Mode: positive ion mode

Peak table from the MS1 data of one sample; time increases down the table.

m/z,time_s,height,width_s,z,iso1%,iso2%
189.926,695,1.2e1,21,-,-,-
286.902,695,9.1e0,7,-,-,-
116.954,695,7.1e0,16,-,-,-
158.002,695,6.5e0,8,-,-,-
128.034,696,1.4e1,8,-,-,-
171.149,696,1.0e1,27,-,-,-
111.518,697,2.7e1,5,-,-,-
102.506,697,2.1e1,22,-,-,-
113.015,697,2.0e1,11,-,-,-
284.905,697,1.8e1,13,-,-,-
100.260,697,8.7e0,12,-,-,-
109.967,698,1.2e1,20,-,-,-
239.890,698,5.1e0,11,-,-,-
187.925,699,2.7e1,5,-,-,-
181.922,699,1.7e1,9,-,-,-
174.954,699,8.1e0,9,-,-,-
245.884,700,1.9e1,8,-,-,-
149.931,701,2.2e1,6,-,-,-
185.920,701,1.9e1,18,-,-,-
100.397,701,1.0e1,8,-,-,-
101.230,701,6.1e0,6,-,-,-
140.955,702,3.0e1,5,-,-,-
241.885,702,2.8e1,14,-,-,-
181.927,702,1.6e1,21,-,-,-
133.929,702,1.1e1,9,-,-,-
298.076,702,6.1e0,9,-,-,-
147.936,703,2.8e1,9,-,-,-
135.971,703,2.5e1,30,-,-,-
125.964,703,2.0e1,9,-,-,-
291.888,703,1.9e1,8,-,-,-
284.911,703,1.2e1,21,-,-,-
128.030,704,1.2e1,11,-,-,-
183.924,705,1.1e1,11,-,-,-
179.065,705,1.0e1,15,-,-,-
153.126,706,1.1e1,11,-,-,-
293.894,706,1.0e1,5,-,-,-
250.857,707,1.7e1,10,-,-,-
116.967,707,1.4e1,15,-,-,-
108.961,707,1.2e1,29,-,-,-
102.958,707,1.1e1,16,-,-,-
156.987,708,2.0e1,15,-,-,-
186.918,708,8.1e0,13,-,-,-
149.018,708,8.1e0,7,-,-,-
248.871,708,7.1e0,8,-,-,-
133.935,709,8.3e0,9,-,-,-
244.880,709,8.1e0,7,-,-,-
313.898,710,1.4e1,14,-,-,-
109.971,710,1.3e1,19,-,-,-
281.049,710,1.2e1,23,-,-,-
109.512,710,8.1e0,10,-,-,-
142.989,711,2.6e1,16,-,-,-
391.280,711,1.9e1,12,-,-,-
108.515,711,1.9e1,38,-,-,-
100.425,711,1.1e1,6,-,-,-
149.932,712,1.8e1,14,-,-,-
106.907,712,1.2e1,18,-,-,-
137.966,714,2.8e1,29,-,-,-
291.884,714,1.6e1,22,-,-,-
183.921,715,1.5e1,15,-,-,-
124.957,715,1.3e1,8,-,-,-
125.964,716,1.3e1,15,-,-,-
297.086,717,1.9e1,6,-,-,-
295.888,717,1.0e1,6,-,-,-
112.960,718,1.8e1,20,-,-,-
144.961,718,8.7e0,5,-,-,-
113.016,719,1.0e1,8,-,-,-
112.514,719,8.1e0,15,-,-,-
586.460,720,1.4e1,9,-,-,-
391.276,720,1.4e1,12,-,-,-
128.032,720,1.1e1,6,-,-,-
185.989,721,1.3e1,10,-,-,-
130.963,721,1.1e1,4,-,-,-
100.365,721,8.1e0,8,-,-,-
185.921,723,1.9e1,8,-,-,-
159.969,723,1.3e1,10,-,-,-
144.967,723,1.0e1,6,-,-,-
297.081,724,1.5e1,15,-,-,-
248.854,724,6.1e0,12,-,-,-
410.351,725,2.3e1,11,-,-,-
103.964,725,1.2e1,11,-,-,-
161.968,725,9.1e0,9,-,-,-
313.902,726,1.6e1,9,-,-,-
379.295,726,1.6e1,10,-,-,-
401.285,726,9.1e0,8,-,-,-
187.925,727,2.8e1,42,-,-,-
128.950,727,8.1e0,7,-,-,-
281.050,729,1.5e1,16,-,-,-
176.960,729,7.4e0,6,-,-,-
142.992,730,2.5e1,7,-,-,-
135.967,730,2.1e1,8,-,-,-
154.968,731,2.4e1,8,-,-,-
140.949,731,2.1e1,8,-,-,-
102.010,731,9.2e0,22,-,-,-
179.070,731,8.1e0,8,-,-,-
114.963,732,2.3e1,9,-,-,-
109.514,732,1.3e1,6,-,-,-
101.071,733,3.2e1,44,-,-,-
277.176,733,2.0e1,5,-,-,-
149.932,733,1.9e1,10,-,-,-
118.964,733,1.1e1,12,-,-,-
